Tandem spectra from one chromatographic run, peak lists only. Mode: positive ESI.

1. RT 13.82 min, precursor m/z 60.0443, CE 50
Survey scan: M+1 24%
60.0443=100;43.0178=37;42.0338=2

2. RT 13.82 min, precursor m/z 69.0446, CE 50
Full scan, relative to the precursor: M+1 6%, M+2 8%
69.0447=100;63.8510=8;47.5338=11;42.6914=9;42.1459=9

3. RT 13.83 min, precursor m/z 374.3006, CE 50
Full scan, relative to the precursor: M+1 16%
360.8185=100;227.2063=95;148.9844=98;127.1097=88

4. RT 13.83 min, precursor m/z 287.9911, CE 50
269.9789=100;184.1700=80;62.7430=94;56.2696=70;54.8688=92;53.2497=85

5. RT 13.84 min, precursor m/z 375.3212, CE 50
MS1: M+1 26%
284.9962=83;189.5698=85;141.0986=100;90.5793=84;66.6172=86

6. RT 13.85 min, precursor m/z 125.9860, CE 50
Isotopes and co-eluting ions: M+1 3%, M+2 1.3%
108.0445=100;86.9411=27;84.9598=46;81.0334=31

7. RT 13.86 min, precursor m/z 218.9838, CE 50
161.5530=82;144.0094=100;143.5523=68;118.7949=88;85.6330=70;71.3954=77;70.4784=64;53.2200=71;52.4554=65

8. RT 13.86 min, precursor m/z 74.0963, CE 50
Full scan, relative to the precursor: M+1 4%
74.0964=100;46.0651=11

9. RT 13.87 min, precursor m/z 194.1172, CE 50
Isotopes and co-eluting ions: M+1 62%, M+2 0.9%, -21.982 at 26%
194.1173=54;135.0440=100;107.0495=17;92.9518=6;58.0652=30

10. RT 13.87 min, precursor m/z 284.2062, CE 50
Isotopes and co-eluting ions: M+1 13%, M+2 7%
194.8098=85;193.1493=93;149.6241=87;149.5009=75;114.1179=87;85.7112=82;70.5052=83;68.5740=77;58.7382=77;55.1682=90;53.8224=100

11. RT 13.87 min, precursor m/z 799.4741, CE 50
473.5758=41;251.1550=45;122.0135=39;120.0807=43;110.0712=100;95.1274=42;86.0965=61;84.0806=77

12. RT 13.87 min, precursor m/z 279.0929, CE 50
279.0924=100;157.9927=80;81.2371=92;78.2085=75;51.8814=75

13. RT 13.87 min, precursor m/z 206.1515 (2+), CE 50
305.8606=44;206.1523=100;70.1804=42;50.3464=42

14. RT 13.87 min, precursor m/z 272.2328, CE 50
81.5708=100;81.0376=92;71.5541=90;61.5733=90;55.6261=90

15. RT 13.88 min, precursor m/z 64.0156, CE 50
51.3222=100

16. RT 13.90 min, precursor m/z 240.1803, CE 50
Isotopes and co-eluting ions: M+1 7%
110.9413=100;108.9223=84;103.0426=76;75.4322=86;58.5514=96

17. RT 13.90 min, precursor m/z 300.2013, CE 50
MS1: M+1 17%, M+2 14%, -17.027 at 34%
179.1629=81;152.6360=83;139.7460=88;93.4898=82;79.4826=91;52.7946=100;50.7814=81

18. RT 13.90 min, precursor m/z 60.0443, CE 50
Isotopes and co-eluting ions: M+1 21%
60.0443=100;43.0178=34;42.0337=2

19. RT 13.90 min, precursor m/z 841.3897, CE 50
209.6458=26;131.5414=26;129.1024=26;120.0810=43;112.2642=26;110.0716=100

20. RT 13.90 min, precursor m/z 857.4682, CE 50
795.7017=83;782.8461=88;744.3398=87;713.0995=77;678.2416=76;651.0462=76;639.4123=70;593.3010=72;578.5741=74;541.8449=79;534.7108=79;516.0084=100;482.3270=92;477.0378=86;466.4593=70;413.9516=74;407.1839=65

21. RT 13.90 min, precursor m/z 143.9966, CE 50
126.0551=37;98.0600=62;72.0809=100;48.0591=34

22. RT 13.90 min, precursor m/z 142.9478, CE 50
127.4583=22;100.1123=100

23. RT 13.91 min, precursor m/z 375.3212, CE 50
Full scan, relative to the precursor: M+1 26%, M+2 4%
292.7928=93;165.6195=99;95.0086=86;77.0439=100

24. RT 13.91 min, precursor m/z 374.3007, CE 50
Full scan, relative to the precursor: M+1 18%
228.4265=87;76.0636=78;54.9277=100

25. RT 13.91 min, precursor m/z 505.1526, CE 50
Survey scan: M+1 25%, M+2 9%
374.0945=100;244.2980=76;235.0620=83;174.7866=74;95.0602=88

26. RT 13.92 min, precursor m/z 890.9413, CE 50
725.5720=14;237.2662=19;148.1786=14;129.1015=26;120.0811=40;117.9242=13;110.0713=100;107.9868=14

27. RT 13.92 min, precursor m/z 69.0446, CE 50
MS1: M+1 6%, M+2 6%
69.0447=100;65.4316=13

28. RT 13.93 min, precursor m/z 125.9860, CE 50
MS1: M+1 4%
108.0443=100;90.1473=22;84.9598=45;73.7209=21;63.3295=20;48.1701=24;43.5627=22

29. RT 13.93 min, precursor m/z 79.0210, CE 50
79.0208=100;42.6925=18

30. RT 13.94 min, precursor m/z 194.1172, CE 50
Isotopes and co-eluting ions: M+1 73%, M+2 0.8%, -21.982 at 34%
194.1176=60;135.0438=100;107.0495=20;58.0651=26

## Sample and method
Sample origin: Homo sapiens (uninfected)
MS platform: Thermo Orbitrap Exploris 240
Run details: dose: 41 µM; health: uninfected; material: red blood cells; time: 8 h; chromatography: HILIC; Atlantis Premier BEH Z-HILIC (100 x 2.1mm, 1.7um)
Project: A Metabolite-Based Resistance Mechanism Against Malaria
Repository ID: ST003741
